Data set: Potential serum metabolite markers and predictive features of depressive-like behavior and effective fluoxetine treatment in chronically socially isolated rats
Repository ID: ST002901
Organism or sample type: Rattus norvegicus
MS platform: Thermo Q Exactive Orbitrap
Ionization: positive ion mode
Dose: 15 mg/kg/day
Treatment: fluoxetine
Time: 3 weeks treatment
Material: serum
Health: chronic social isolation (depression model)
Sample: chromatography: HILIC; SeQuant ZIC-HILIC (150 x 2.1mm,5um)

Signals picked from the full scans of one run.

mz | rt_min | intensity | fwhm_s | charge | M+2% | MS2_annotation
84.0635 | 0.29 | 2.5e6 | 24 | - | - |
95.0602 | 0.47 | 2.3e6 | 11 | - | - |
81.0447 | 0.52 | 4.9e6 | 38 | - | - |
429.3715 | 0.87 | 1.1e7 | 10 | 1 | - | C29H49O2+
680.4778 | 0.87 | 4.0e6 | 17 | - | - |
83.0602 | 0.93 | 7.2e7 | 31 | 1 | - |
338.3406 | 0.93 | 2.1e7 | 13 | - | - | C22H44NO+
369.3504 | 0.93 | 1.7e7 | 10 | 1 | - | C27H45+
235.0893 | 0.93 | 8.1e6 | 17 | - | - | C12H15N2OS+
228.1952 | 0.93 | 4.7e6 | 13 | 1 | - |
226.1795 | 0.93 | 4.3e6 | 17 | - | - | C13H24NO2+
301.2152 | 0.93 | 3.1e6 | 13 | - | - |
303.2308 | 0.93 | 3.0e6 | 10 | - | - |
367.3348 | 0.93 | 2.8e6 | 10 | - | - |
118.0648 | 0.93 | 1.9e6 | 13 | - | - |
84.0635 | 1.04 | 6.9e6 | 17 | 1 | - |
146.0597 | 1.04 | 5.0e6 | 10 | - | - | C9H8NO+
195.1222 | 1.04 | 3.9e6 | 10 | - | - |
73.0647 | 1.04 | 2.8e6 | 14 | - | - |
210.1483 | 1.09 | 2.9e6 | 14 | - | - | C12H20NO2+
152.1066 | 1.15 | 1.2e7 | 14 | - | - | C9H14NO+
254.0934 | 1.15 | 3.5e6 | 14 | - | - |
123.0549 | 1.27 | 2.1e6 | 11 | - | - |
202.0857 | 1.33 | 5.9e6 | 14 | 1 | - |
210.1121 | 1.39 | 4.0e6 | 10 | - | - | C11H16NO3+
240.0780 | 1.39 | 3.2e6 | 14 | 1 | 30 | C12H15ClNO2+
268.1537 | 1.39 | 2.3e6 | 17 | - | - | C14H22NO4+
83.0603 | 1.44 | 3.9e7 | 13 | - | - |
239.1481 | 1.50 | 2.5e6 | 13 | - | - |
144.9818 | 1.50 | 2.3e6 | 39 | - | - |
387.1062 | 1.50 | 2.2e6 | 10 | - | - | C20H19O8+
123.0549 | 1.55 | 1.1e8 | 13 | 1 | - | Nicotinamide, C6H6N2O [M+H]+
83.0601 | 1.55 | 6.3e7 | 20 | - | - |
81.0446 | 1.55 | 5.8e6 | 13 | - | - |
118.0648 | 1.55 | 5.4e6 | 13 | - | - |
180.0648 | 1.55 | 4.8e6 | 13 | - | - | Hippuric acid, C9H9NO3 [M+H]+
426.3199 | 1.55 | 4.4e6 | 10 | 1 | - |
100.0754 | 1.55 | 4.3e6 | 20 | - | - |
111.0550 | 1.60 | 3.3e6 | 13 | - | - | C5H7N2O+
146.0596 | 1.60 | 2.8e6 | 10 | 1 | - |
